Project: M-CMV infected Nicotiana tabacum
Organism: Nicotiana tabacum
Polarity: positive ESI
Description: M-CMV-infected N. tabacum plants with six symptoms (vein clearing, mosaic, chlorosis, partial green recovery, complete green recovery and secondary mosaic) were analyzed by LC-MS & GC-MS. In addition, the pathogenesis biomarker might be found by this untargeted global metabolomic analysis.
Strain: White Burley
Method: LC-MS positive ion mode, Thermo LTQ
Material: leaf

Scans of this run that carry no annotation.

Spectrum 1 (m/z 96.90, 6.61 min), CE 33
{67.93, 1%} {68.94, 1%} {96.80, 100%}

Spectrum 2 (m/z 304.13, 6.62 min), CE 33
{199.02, 18%} {272.04, 3%} {286.27, 32%} {287.00, 100%}

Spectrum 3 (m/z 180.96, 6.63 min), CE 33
{132.08, 5%} {133.04, 68%} {134.01, 100%} {135.09, 19%} {149.02, 10%} {160.84, 2%} {161.88, 7%} {163.00, 46%} {164.12, 4%}

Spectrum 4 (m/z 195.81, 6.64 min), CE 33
{162.88, 5%} {163.88, 100%} {177.16, 3%} {181.85, 4%}

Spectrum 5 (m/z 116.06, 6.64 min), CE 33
{82.83, 5%} {83.88, 100%} {86.88, 4%} {87.92, 3%} {96.99, 12%} {98.10, 3%} {115.90, 77%}

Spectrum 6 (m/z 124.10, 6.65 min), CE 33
{67.97, 6%} {94.92, 3%} {106.83, 100%} {123.92, 60%}

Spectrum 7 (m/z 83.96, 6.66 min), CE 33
{54.90, 1%} {83.81, 100%}

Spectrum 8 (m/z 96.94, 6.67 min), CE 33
{95.89, 41%} {96.78, 100%}

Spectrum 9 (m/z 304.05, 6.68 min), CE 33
{198.62, 3%} {199.24, 17%} {286.29, 17%} {286.92, 100%}

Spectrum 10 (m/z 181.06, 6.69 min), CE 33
{131.93, 5%} {133.02, 65%} {133.97, 100%} {134.94, 22%} {149.05, 9%} {161.07, 3%} {162.13, 10%} {163.02, 35%} {164.07, 4%}

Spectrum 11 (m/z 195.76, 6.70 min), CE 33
{163.26, 12%} {163.99, 100%} {177.11, 6%} {178.02, 2%} {181.80, 5%}

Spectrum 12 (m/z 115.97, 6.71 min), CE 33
{69.97, 2%} {82.97, 6%} {83.79, 100%} {86.84, 5%} {87.90, 3%} {96.95, 15%} {97.97, 3%} {115.89, 84%}

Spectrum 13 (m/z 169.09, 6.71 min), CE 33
{121.99, 6%} {122.97, 5%} {136.91, 4%} {140.13, 10%} {141.06, 100%} {149.94, 10%} {150.89, 27%} {151.99, 12%}

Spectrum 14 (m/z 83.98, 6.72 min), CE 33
{83.22, 4%} {83.84, 100%}

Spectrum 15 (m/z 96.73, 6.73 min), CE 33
{79.04, 1%} {96.90, 100%}

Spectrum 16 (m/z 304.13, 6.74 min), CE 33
{199.04, 17%} {286.09, 13%} {286.84, 100%}

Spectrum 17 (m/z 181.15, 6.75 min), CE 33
{132.17, 6%} {132.95, 64%} {134.00, 100%} {134.97, 26%} {136.02, 2%} {148.96, 11%} {160.77, 2%} {161.99, 8%} {162.99, 39%} {163.92, 5%}

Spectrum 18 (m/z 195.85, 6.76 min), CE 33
{162.83, 7%} {163.79, 100%} {177.11, 5%} {178.02, 3%} {181.57, 5%}

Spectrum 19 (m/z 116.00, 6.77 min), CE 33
{83.10, 4%} {83.94, 100%} {86.89, 5%} {87.93, 3%} {96.79, 11%} {97.93, 3%} {98.92, 2%} {115.92, 85%}

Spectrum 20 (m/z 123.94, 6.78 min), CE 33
{67.95, 8%} {95.07, 3%} {106.39, 20%} {107.05, 100%} {123.93, 78%}

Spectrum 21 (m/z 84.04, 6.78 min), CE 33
{82.85, 1%} {83.82, 100%}

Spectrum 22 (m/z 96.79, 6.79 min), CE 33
{68.90, 1%} {96.89, 100%}

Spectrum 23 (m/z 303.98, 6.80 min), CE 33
{111.06, 3%} {199.04, 22%} {285.10, 3%} {286.16, 15%} {286.85, 100%}

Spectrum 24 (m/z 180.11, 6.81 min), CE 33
{122.93, 3%} {131.84, 12%} {132.97, 75%} {133.96, 84%} {134.92, 21%} {136.01, 2%} {147.02, 7%} {148.04, 4%} {151.16, 6%} {152.11, 4%} {161.00, 13%} {162.04, 19%} {163.03, 100%} {180.18, 3%}

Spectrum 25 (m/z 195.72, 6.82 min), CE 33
{163.10, 17%} {163.94, 100%} {177.09, 8%} {178.01, 5%} {178.98, 3%} {181.53, 5%}

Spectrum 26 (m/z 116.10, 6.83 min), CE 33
{83.02, 2%} {83.95, 100%} {86.99, 6%} {87.94, 3%} {96.80, 8%} {97.93, 3%} {98.89, 2%} {115.99, 78%}

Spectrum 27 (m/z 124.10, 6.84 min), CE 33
{67.85, 7%} {95.04, 3%} {106.85, 100%} {123.93, 67%}

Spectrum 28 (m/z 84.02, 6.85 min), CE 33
{83.05, 2%} {83.85, 100%}

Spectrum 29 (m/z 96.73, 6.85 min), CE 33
{78.88, 3%} {96.91, 100%}

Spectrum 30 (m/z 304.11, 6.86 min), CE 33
{199.02, 21%} {271.87, 2%} {286.19, 25%} {286.81, 100%}
